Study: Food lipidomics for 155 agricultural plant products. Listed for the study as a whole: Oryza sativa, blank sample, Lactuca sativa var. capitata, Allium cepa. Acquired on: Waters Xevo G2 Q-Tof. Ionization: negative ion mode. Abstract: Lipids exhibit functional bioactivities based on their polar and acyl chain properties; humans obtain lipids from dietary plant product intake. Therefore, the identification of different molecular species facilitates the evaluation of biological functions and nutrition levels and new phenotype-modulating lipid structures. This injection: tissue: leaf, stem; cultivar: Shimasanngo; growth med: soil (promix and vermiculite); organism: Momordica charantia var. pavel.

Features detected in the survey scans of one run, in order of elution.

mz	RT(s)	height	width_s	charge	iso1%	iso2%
134.035	754	3.3e2	3	-	-	-
754.424	754	3.6e2	2	-	-	-
793.404	754	2.5e2	3	-	-	-
124.053	754	2.2e2	1	-	-	-
219.840	755	5.8e2	2	-	-	-
694.450	755	3.6e2	2	-	-	-
199.806	755	2.4e2	3	-	-	-
739.463	755	2.2e2	1	-	-	-
693.455	755	7.8e2	7	-	-	-
146.965	755	5.5e2	2	-	-	-
142.886	755	3.0e2	2	-	-	-
187.943	756	4.7e2	2	-	-	-
299.203	756	3.0e2	2	-	-	-
737.440	756	2.1e2	2	-	-	-
195.810	757	3.2e2	2	-	-	-
197.807	757	4.2e2	3	-	-	-
137.013	757	3.5e2	1	-	-	-
696.485	757	2.7e2	2	-	-	-
146.881	757	2.8e2	2	-	-	-
322.714	758	3.5e2	3	-	-	-
124.048	758	4.8e2	2	-	-	-
107.026	758	3.5e2	2	-	-	-
699.499	758	2.5e2	2	-	-	-
142.883	758	2.3e2	2	-	-	-
758.464	758	2.3e2	4	-	-	-
197.810	758	2.8e2	2	-	-	-
695.471	759	5.7e2	3	-	-	-
144.881	759	4.8e2	2	-	-	-
672.472	759	4.6e2	2	-	-	-
697.478	759	3.8e2	4	-	-	-
694.448	759	3.1e2	4	-	-	-
219.846	759	5.0e2	1	-	-	-
673.484	759	3.5e2	3	-	-	-
320.720	759	4.7e2	2	-	-	-
734.469	759	2.4e2	1	-	-	-
199.806	760	3.0e2	2	-	-	-
187.942	760	2.1e2	4	-	-	-
139.010	760	2.1e2	2	-	-	-
868.606	760	3.8e2	1	-	-	-
692.433	760	2.2e2	2	-	-	-
324.719	760	2.7e2	2	-	-	-
692.448	760	2.1e2	2	-	-	-
102.933	760	3.6e2	1	-	-	-
106.040	760	3.1e2	2	-	-	-
101.934	761	2.0e2	2	-	-	-
670.460	761	7.1e2	2	-	-	-
231.935	761	2.7e2	2	-	-	-
182.840	761	2.5e2	2	-	-	-
670.450	762	6.0e2	2	-	-	-
134.035	762	2.1e2	2	-	-	-
673.474	762	2.3e2	3	-	-	-
144.883	763	6.3e2	2	-	-	-
243.901	763	2.9e2	4	-	-	-
201.963	763	3.8e2	1	-	-	-
158.976	763	5.8e2	6	-	-	-
159.892	763	4.4e2	2	-	-	-
697.485	763	4.3e2	6	-	-	-
697.471	764	4.8e2	2	-	-	-
107.028	764	2.1e2	2	-	-	-
221.845	764	4.0e2	5	-	-	-
694.452	764	3.2e2	2	-	-	-
199.802	765	2.2e2	2	-	-	-
737.440	765	2.0e2	1	-	-	-
320.715	765	4.9e2	2	-	-	-
136.049	765	2.6e2	4	-	-	-
106.042	766	3.8e2	1	-	-	-
219.844	766	5.1e2	3	-	-	-
692.445	766	3.6e2	6	-	-	-
673.471	766	2.9e2	3	-	-	-
187.941	766	2.6e2	1	-	-	-
699.493	766	2.0e2	3	-	-	-
121.040	766	4.3e2	2	-	-	-
696.473	766	3.4e2	3	-	-	-
255.827	767	3.2e2	3	-	-	-
243.902	767	4.0e2	3	-	-	-
162.839	767	3.2e2	2	-	-	-
123.056	767	2.6e2	5	-	-	-
670.456	768	7.6e2	6	-	-	-
191.858	768	2.1e2	3	-	-	-
320.721	768	4.5e2	2	-	-	-
672.463	768	3.8e2	5	-	-	-
734.450	768	3.3e2	2	-	-	-
263.889	768	3.1e2	2	-	-	-
399.928	768	2.4e2	2	-	-	-
187.860	768	2.1e2	2	-	-	-
672.475	769	5.1e2	5	-	-	-
257.821	769	3.1e2	8	-	-	-
299.203	769	2.0e2	2	-	-	-
694.467	769	3.5e2	2	-	-	-
158.975	770	5.8e2	4	-	-	-
243.896	770	5.4e2	3	-	-	-
696.470	770	4.4e2	1	-	-	-
221.841	770	3.4e2	4	-	-	-
673.482	770	2.4e2	2	-	-	-
100.932	770	5.7e2	7	-	-	-
189.858	770	2.8e2	3	-	-	-
137.009	771	2.7e2	3	-	-	-
694.456	771	4.3e2	7	-	-	-
160.842	772	2.8e2	2	-	-	-
124.051	772	2.3e2	3	-	-	-
